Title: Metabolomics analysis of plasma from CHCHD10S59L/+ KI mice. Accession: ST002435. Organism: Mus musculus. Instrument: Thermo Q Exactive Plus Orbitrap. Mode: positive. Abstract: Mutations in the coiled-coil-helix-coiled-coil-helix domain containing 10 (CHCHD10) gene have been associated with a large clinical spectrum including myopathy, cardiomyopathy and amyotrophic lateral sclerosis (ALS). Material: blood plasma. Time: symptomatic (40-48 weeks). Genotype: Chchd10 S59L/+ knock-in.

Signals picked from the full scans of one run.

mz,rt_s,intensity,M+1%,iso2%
134.060,64,2.2e6,8,-
740.548,66,3.3e6,47,15
768.580,66,2.9e6,55,13
764.549,66,1.7e6,54,-
636.558,67,2.3e6,41,-
684.559,67,1.7e6,43,22
634.542,67,1.8e6,48,-
605.317,67,1.7e6,35,-
370.356,67,6.4e6,16,-
869.377,67,5.4e6,-,-
615.370,67,2.3e6,46,11
663.455,67,2.2e6,49,12
801.555,67,1.9e6,60,17
219.175,67,1.7e6,17,-
621.312,68,7.5e6,37,7
638.339,68,4.9e6,39,8
389.197,69,2.0e6,23,-
654.333,69,2.1e7,37,8
637.307,69,1.3e7,39,8
527.338,69,5.4e6,32,6
419.317,69,3.8e6,27,-
429.374,69,1.1e7,31,-
431.180,69,2.6e6,33,-
484.307,69,2.5e6,-,-
460.296,69,2.2e6,24,-
383.332,69,2.0e6,27,-
380.338,70,2.3e6,24,-
176.107,70,7.3e6,12,-
383.234,70,4.2e6,30,-
507.273,70,3.9e6,28,-
353.197,70,3.7e6,22,8
118.066,70,2.6e6,-,-
403.234,70,1.9e6,-,-
447.385,70,1.8e6,44,-
81.071,70,1.7e6,-,-
485.291,70,4.6e8,33,6
133.101,70,5.7e7,9,1
337.202,70,5.4e7,22,2
189.113,70,2.9e7,10,1
369.353,70,2.1e7,-,-
530.349,70,1.7e7,35,11
171.102,70,1.3e7,10,-
147.081,70,7.8e6,10,-
467.281,70,6.3e6,35,-
319.191,70,5.9e6,19,-
91.055,70,5.7e6,9,-
153.091,70,4.9e6,12,-
111.081,70,3.1e6,7,-
516.334,70,2.5e6,31,-
335.186,70,2.5e6,17,-
523.247,70,2.4e6,36,-
502.317,71,2.6e8,32,6
149.096,71,2.2e7,11,-
303.233,71,1.1e7,21,-
351.181,71,7.1e6,23,-
105.070,71,5.1e6,-,-
127.076,71,2.9e6,-,-
277.217,71,1.8e6,22,-
424.364,71,3.1e6,-,-
295.228,71,2.0e6,19,-
368.390,71,4.4e6,30,-
340.358,71,3.9e6,-,-
366.374,71,2.8e6,31,-
354.374,71,2.8e6,28,-
413.245,71,2.3e6,34,-
226.181,72,1.8e7,15,-
228.196,72,2.2e7,15,-
209.154,72,4.6e6,-,-
421.318,72,2.3e6,-,-
69.070,72,2.2e6,-,-
338.342,72,1.2e8,22,3
393.287,72,6.4e7,21,3
376.260,72,6.2e7,22,3
312.327,72,1.7e7,22,-
173.133,72,4.6e6,-,-
211.170,72,2.6e6,-,-
298.311,72,2.4e6,-,-
321.316,72,2.1e6,-,-
310.311,73,4.0e7,22,-
244.191,73,1.2e7,14,-
118.066,73,5.4e6,-,-
105.070,73,4.2e6,-,-
191.143,73,3.2e6,-,-
71.086,73,1.9e6,-,-
619.616,73,8.0e6,48,-
398.243,73,5.6e6,24,-
208.170,73,3.8e6,-,-
285.290,73,3.5e6,-,-
111.081,73,3.3e6,-,-
193.159,73,3.1e6,-,-
72.045,73,1.9e6,-,-
354.338,73,2.5e6,-,-
296.295,73,1.9e6,-,-
284.295,73,1.6e8,20,2
247.243,73,2.9e7,20,-
352.322,73,1.2e7,25,-
69.070,73,4.9e6,-,-
128.107,73,3.7e6,-,-
93.070,73,3.4e6,-,-
591.584,73,3.1e6,-,-
67.055,73,2.8e6,-,-
59.037,73,2.7e6,-,-
83.086,73,2.7e6,-,-
177.164,73,2.6e6,-,-
270.280,73,2.5e6,-,-
167.143,73,2.1e6,-,-
282.280,74,4.0e9,20,2
563.552,74,1.1e8,41,8
265.253,74,1.1e8,16,2
198.186,74,1.1e7,15,-
226.217,74,7.3e6,16,-
170.154,74,6.4e6,20,-
163.148,74,5.8e6,-,-
107.086,74,4.9e6,-,-
114.092,74,4.7e6,-,-
121.102,74,3.2e6,-,-
100.076,74,2.7e6,-,-
71.086,74,2.3e6,-,-
97.065,74,2.1e6,-,-
212.201,74,7.3e6,-,-
95.086,74,6.8e6,-,-
118.066,74,5.6e6,-,-
155.107,74,4.2e6,-,-
149.133,74,4.2e6,-,-
135.117,74,3.9e6,-,-
181.159,74,2.7e6,-,-
125.096,74,2.6e6,-,-
308.296,74,2.1e6,-,-
561.537,74,2.9e7,45,-
245.227,74,1.7e7,21,-
184.170,74,7.3e6,20,-
240.233,74,5.5e6,16,-
72.045,74,2.8e6,-,-
196.170,74,2.7e6,-,-
491.458,74,1.7e6,-,-
280.264,74,5.0e8,19,-
256.264,74,4.2e8,17,1
263.238,74,7.4e7,21,-
537.537,74,1.7e7,36,11
81.071,74,5.0e6,-,-
559.521,74,3.4e6,45,-
511.225,74,3.2e6,-,-
165.164,74,2.7e6,-,-
135.081,74,2.6e6,-,-
97.102,74,2.1e6,-,-
431.317,74,1.7e6,-,-
139.112,74,1.7e6,-,-
86.061,74,1.6e6,-,-
415.213,74,1.6e6,-,-
172.133,75,1.4e7,10,-
387.194,75,1.4e7,19,-
142.123,75,6.9e6,-,-
336.327,75,6.2e6,22,-
156.139,75,5.8e6,-,-
170.118,75,5.8e6,-,-
188.129,75,4.9e6,-,-
224.201,75,3.0e6,-,-
123.117,75,2.8e6,-,-
210.186,75,2.8e6,-,-
71.086,75,2.4e6,-,-
324.291,75,2.4e6,-,-
179.180,75,2.0e6,-,-
366.301,75,1.7e6,-,-
213.205,75,1.7e6,-,-
254.249,75,5.6e6,-,-
297.290,75,3.6e6,-,-
67.055,75,3.0e6,-,-
182.154,75,2.6e6,-,-
281.248,75,1.8e6,-,-
268.264,75,1.7e6,-,-
535.521,75,2.5e6,-,-
326.306,75,2.2e6,-,-
339.301,75,3.5e6,32,-
269.129,75,2.8e6,-,-
298.275,76,4.4e7,20,-
228.233,76,2.6e7,16,-
208.134,76,6.0e6,-,-
279.233,76,1.6e7,-,-
277.217,76,3.4e6,-,-
296.259,76,2.0e8,17,2
294.244,76,3.1e7,-,-
118.087,76,3.2e6,-,-
225.197,76,2.9e6,-,-
200.201,77,1.5e7,11,-
318.241,77,6.1e6,21,-
251.238,77,1.9e6,-,-
261.222,77,1.2e7,20,-
150.113,77,1.2e7,-,-
320.257,77,2.7e6,-,-
243.211,77,2.6e6,-,-
293.212,77,2.3e6,-,-
394.354,77,1.9e6,-,-
377.327,77,1.8e6,-,-
278.249,77,8.7e7,20,-
310.238,77,1.2e7,18,-
435.396,77,9.4e6,29,-
256.228,77,8.1e6,15,-
292.228,77,7.6e6,19,-
270.243,77,5.7e6,20,-
341.317,77,3.5e6,28,-
272.259,77,2.5e6,-,-
233.227,77,2.1e6,-,-
300.291,77,1.9e6,28,-
291.254,77,1.7e6,-,-
146.081,78,5.6e6,-,-
291.157,78,2.2e6,-,-
380.338,78,1.7e6,-,-
458.349,78,3.4e6,36,-
308.223,78,2.7e6,21,-
254.212,78,2.6e6,18,-
251.103,78,2.2e6,17,-
343.333,78,2.0e6,-,-
291.217,78,2.0e6,-,-
228.196,78,2.2e8,14,1
193.159,78,2.6e7,13,-
175.149,78,2.2e7,15,-
211.170,78,2.2e7,13,-
508.328,78,8.0e6,30,-
242.212,78,7.2e6,9,-
484.328,78,4.6e6,28,-
273.254,78,2.3e6,22,-
250.178,78,2.1e6,19,-
229.181,78,1.9e6,14,-
312.254,79,5.2e6,19,-
151.148,79,3.0e6,14,-
95.086,79,9.3e6,8,-
295.247,79,5.5e6,-,-
276.233,79,3.6e6,22,-
438.380,79,3.5e6,29,-
242.176,79,1.9e6,-,-
214.181,79,6.8e7,12,1
347.223,79,9.1e6,23,-
179.143,79,8.1e6,16,-
161.133,79,7.3e6,12,-
460.328,79,6.7e6,24,-
315.135,79,4.4e6,19,-
335.223,79,2.8e6,20,-
197.154,79,8.3e6,11,-
314.270,79,4.6e6,19,-
180.175,80,2.4e6,11,-
215.165,80,1.9e6,17,-
226.181,80,2.9e7,14,-
244.191,80,9.7e6,15,-
424.365,80,3.4e6,24,-
147.117,80,2.5e6,13,-
165.128,80,2.4e6,11,-
200.165,80,1.8e7,11,-
183.138,80,3.0e6,14,-
212.165,81,6.6e6,15,-
316.285,81,5.3e6,20,-
502.375,81,4.0e6,25,5
288.254,81,6.0e6,14,-
183.150,81,2.8e6,13,-
138.128,81,2.4e6,10,-
169.123,81,1.8e6,-,-
202.144,81,2.0e7,11,-
198.149,81,1.1e7,11,-
186.149,81,1.0e7,10,-
181.123,81,3.2e6,13,-
203.128,81,1.8e6,-,-
181.026,82,1.6e7,5,-
198.053,82,2.9e6,-,-
171.150,82,1.4e7,9,-
482.406,82,2.7e6,26,-
207.160,82,2.5e7,12,-
444.333,82,3.7e6,28,-
151.097,82,2.8e6,8,-
217.192,82,2.6e6,12,-
216.196,82,9.0e6,11,3
198.185,82,4.2e6,-,-
224.186,82,3.6e6,11,-
172.133,83,2.7e8,10,-
155.107,83,1.1e8,10,-
109.102,83,1.0e8,9,-
173.118,83,2.6e7,9,-
67.055,83,1.2e7,7,-
137.096,83,1.0e7,10,-
119.086,83,7.8e6,10,-
468.391,83,3.6e6,26,-
194.115,83,3.6e6,10,-
111.081,83,2.3e6,9,-
184.134,83,2.0e6,-,-
118.066,83,5.4e6,8,-
546.401,83,3.6e6,31,-
107.086,83,3.6e6,12,-
81.071,83,3.2e6,8,-
127.112,83,3.0e6,10,-
154.123,83,2.1e6,-,-
93.071,83,1.9e6,-,-
83.086,83,1.7e6,-,-
170.118,83,3.5e7,9,-
142.123,83,6.3e6,7,-
124.112,83,5.3e6,7,-
512.417,83,3.7e6,28,-
556.443,83,2.8e6,29,-
426.323,83,2.7e6,21,9
526.433,83,2.5e6,34,-
125.097,83,2.5e6,12,-
590.428,83,2.4e6,34,-
182.154,83,2.2e6,12,-
153.091,83,2.1e6,11,-
151.087,83,2.0e6,10,-
367.270,83,1.9e6,-,-
570.459,83,1.9e6,25,-
210.149,83,1.9e6,-,-
600.470,83,1.7e6,44,-
95.086,83,2.8e7,8,-
251.186,83,8.8e6,14,-
188.129,83,6.2e6,11,9
309.228,83,3.3e6,-,-
384.297,83,1.9e6,20,-
152.107,83,1.8e6,-,-
381.312,83,1.7e6,24,-
123.081,83,1.7e6,13,-
158.118,84,4.1e7,9,-
141.091,84,1.8e7,10,-
438.299,84,5.3e6,24,-
421.273,84,2.4e6,28,-
159.102,84,2.1e6,11,-
458.268,84,1.8e6,29,-
482.268,84,1.7e6,24,-
325.249,84,1.2e7,22,3
436.284,84,3.8e6,21,-
210.110,84,2.0e6,16,-
311.234,85,2.0e6,22,-
193.144,85,1.8e6,16,-
212.165,85,7.4e6,12,-
434.268,85,3.9e6,24,-
410.268,86,3.3e6,22,3
393.241,86,1.8e6,21,-
247.108,86,3.7e6,17,-
160.134,88,6.0e6,10,-
125.097,88,1.7e6,9,-
616.178,90,1.2e8,39,9
795.238,90,8.1e6,47,13
105.034,90,7.8e6,-,-
614.183,90,7.3e6,36,-
180.066,90,6.1e6,11,-
118.066,90,2.2e6,10,-
661.176,90,1.7e6,42,12
114.092,93,4.5e6,7,-
127.051,93,1.8e6,-,-
120.081,93,1.8e6,10,-
251.103,94,3.3e6,17,-
100.076,94,2.0e6,-,-
220.118,95,2.9e7,9,1
160.097,95,1.6e6,8,-
242.100,96,1.7e6,-,-
86.061,98,1.8e6,-,-
201.160,98,7.8e6,11,-
146.060,99,1.3e7,9,-
184.134,99,3.2e6,11,-
118.087,99,3.0e6,-,-
116.071,100,3.4e6,-,-
113.035,100,1.8e7,5,-
170.056,100,4.2e6,7,-
144.066,100,3.0e6,-,-
151.006,100,2.2e6,-,-
192.069,101,1.9e6,7,5
123.056,101,6.1e7,7,-
114.056,102,2.0e6,-,-
298.098,103,2.7e6,12,5
159.052,104,5.5e6,5,-
116.046,104,3.4e6,4,-
156.102,106,1.8e6,-,-
151.097,106,1.7e6,6,-
326.379,110,2.2e7,24,3
122.097,111,4.6e6,-,-
115.051,111,1.8e6,-,-
153.066,111,5.4e6,8,-
121.040,113,4.4e6,6,-
195.123,113,5.2e6,9,-
338.051,114,3.1e6,-,-
446.055,114,2.8e6,-,-
340.048,114,2.7e6,-,-
444.058,114,2.5e6,-,-
448.052,114,1.8e6,-,-
711.073,114,1.7e6,15,108
336.054,114,1.7e6,-,-
499.058,114,1.7e6,-,-
436.284,116,2.4e6,25,-
185.093,116,2.2e6,9,-
61.041,116,1.2e8,0,-
410.268,116,1.2e7,21,3
393.241,116,7.6e6,18,4
434.268,116,6.7e6,24,-
169.036,116,4.9e6,6,-
417.241,116,2.1e6,27,-
62.044,116,1.8e6,-,-
438.299,117,5.0e6,23,4
139.051,120,1.2e7,7,-
171.150,123,3.2e7,9,-
214.155,123,2.4e7,-,-
154.123,123,1.3e7,10,-
197.129,123,2.8e6,-,-
215.159,124,2.4e6,5,-
326.379,125,2.3e6,23,2
239.149,126,3.3e7,11,1
256.176,126,4.3e6,12,-
284.208,126,3.9e6,13,-
